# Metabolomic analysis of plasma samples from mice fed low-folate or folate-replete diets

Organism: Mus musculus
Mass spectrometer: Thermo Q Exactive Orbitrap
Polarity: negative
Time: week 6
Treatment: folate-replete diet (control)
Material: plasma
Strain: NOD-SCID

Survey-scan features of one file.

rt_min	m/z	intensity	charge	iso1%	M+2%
7.80	869.519	8.2e4	-	-	-
7.80	217.109	6.2e4	-	-	-
7.80	253.020	6.1e4	-	-	-
7.80	227.104	4.9e4	-	-	-
7.82	88.041	9.9e4	-	-	-
7.82	252.069	6.6e4	-	-	-
7.82	967.135	6.2e4	-	-	-
7.84	324.073	2.1e5	1	20	-
7.84	219.088	3.7e4	-	-	-
7.86	966.578	2.0e5	-	-	-
7.86	289.105	1.0e5	-	-	-
7.86	131.046	4.4e4	-	-	-
7.86	351.200	4.0e4	-	-	-
7.86	300.121	3.7e4	-	-	-
7.88	341.173	1.0e5	-	-	-
7.88	363.155	3.6e4	-	-	-
7.92	216.088	1.5e5	-	-	-
7.92	246.099	8.7e4	-	-	-
7.92	159.078	4.7e4	-	-	-
7.94	219.052	3.5e5	1	10	-
7.94	283.069	1.0e5	-	-	-
7.94	83.014	4.4e4	-	-	-
7.96	101.025	3.2e5	1	6	-
7.96	222.099	1.9e5	-	-	-
7.96	282.066	5.7e4	-	-	-
7.96	158.119	5.5e4	-	-	-
7.96	245.044	5.0e4	-	-	-
7.96	141.017	4.5e4	-	-	-
7.98	216.100	1.4e5	-	-	-
7.98	290.069	5.3e4	-	-	-
7.98	327.160	4.4e4	-	-	-
7.98	160.098	3.9e4	-	-	-
8.02	167.014	6.8e4	-	-	-
8.02	154.063	6.1e4	-	-	-
8.02	343.115	4.2e4	-	-	-
8.02	259.076	3.6e4	-	-	-
8.04	227.093	6.1e4	-	-	-
8.06	242.115	3.1e5	1	14	-
8.06	299.069	6.4e4	-	-	-
8.06	132.067	5.4e4	-	-	-
8.06	206.031	4.6e4	-	-	-
8.06	148.992	3.9e4	-	-	-
8.06	174.041	3.9e4	-	-	-
8.08	361.008	4.2e5	1	13	7
8.08	313.068	2.4e5	1	13	-
8.08	283.030	2.4e5	-	-	-
8.08	282.034	6.2e4	-	-	-
8.08	416.081	4.7e4	-	-	-
8.08	306.102	3.8e4	-	-	-
8.10	215.033	9.7e4	-	-	-
8.10	90.971	8.0e4	-	-	-
8.10	137.987	8.0e4	-	-	-
8.10	225.089	6.3e4	-	-	-
8.10	366.110	6.0e4	-	-	-
8.10	228.932	5.6e4	-	-	-
8.12	251.078	2.8e5	1	10	-
8.12	367.106	2.3e5	-	-	-
8.12	360.012	1.1e5	-	-	-
8.12	383.115	3.5e4	-	-	-
8.14	301.105	1.6e5	-	-	-
8.14	438.985	8.9e4	-	-	-
8.14	114.020	6.8e4	-	-	-
8.14	320.896	5.0e4	-	-	-
8.14	175.073	4.8e4	-	-	-
8.14	239.104	4.2e4	-	-	-
8.16	132.031	2.8e5	-	-	-
8.16	342.120	8.9e4	-	-	-
8.16	146.083	8.2e4	-	-	-
8.16	134.973	5.2e4	-	-	-
8.16	203.093	5.0e4	-	-	-
8.16	276.055	4.9e4	-	-	-
8.18	188.940	6.3e4	-	-	-
8.18	156.955	3.7e4	-	-	-
8.20	220.083	1.3e5	-	-	-
8.20	195.075	5.0e4	-	-	-
8.20	344.103	4.9e4	-	-	-
8.20	201.125	4.7e4	-	-	-
8.20	290.030	4.0e4	-	-	-
8.20	88.004	3.9e4	-	-	-
8.22	175.062	2.1e5	-	-	-
8.22	338.005	1.9e5	-	-	-
8.22	162.961	8.5e4	-	-	-
8.22	122.968	7.7e4	-	-	-
8.22	358.881	6.7e4	-	-	-
8.22	386.973	4.2e4	-	-	-
8.22	312.012	3.8e4	-	-	-
8.22	171.078	3.7e4	-	-	-
8.24	102.056	2.6e5	-	-	-
8.24	204.031	6.4e4	-	-	-
8.24	186.021	5.6e4	-	-	-
8.24	140.978	4.3e4	-	-	-
8.26	204.914	6.2e4	-	-	-
8.26	266.918	4.2e4	-	-	-
8.26	242.068	4.1e4	-	-	-
8.26	264.920	4.1e4	-	-	-
8.26	100.041	3.5e4	-	-	-
8.28	287.053	3.6e5	1	15	-
8.28	966.354	7.9e4	-	-	-
8.28	124.015	6.1e4	-	-	-
8.30	111.020	1.5e5	-	-	-
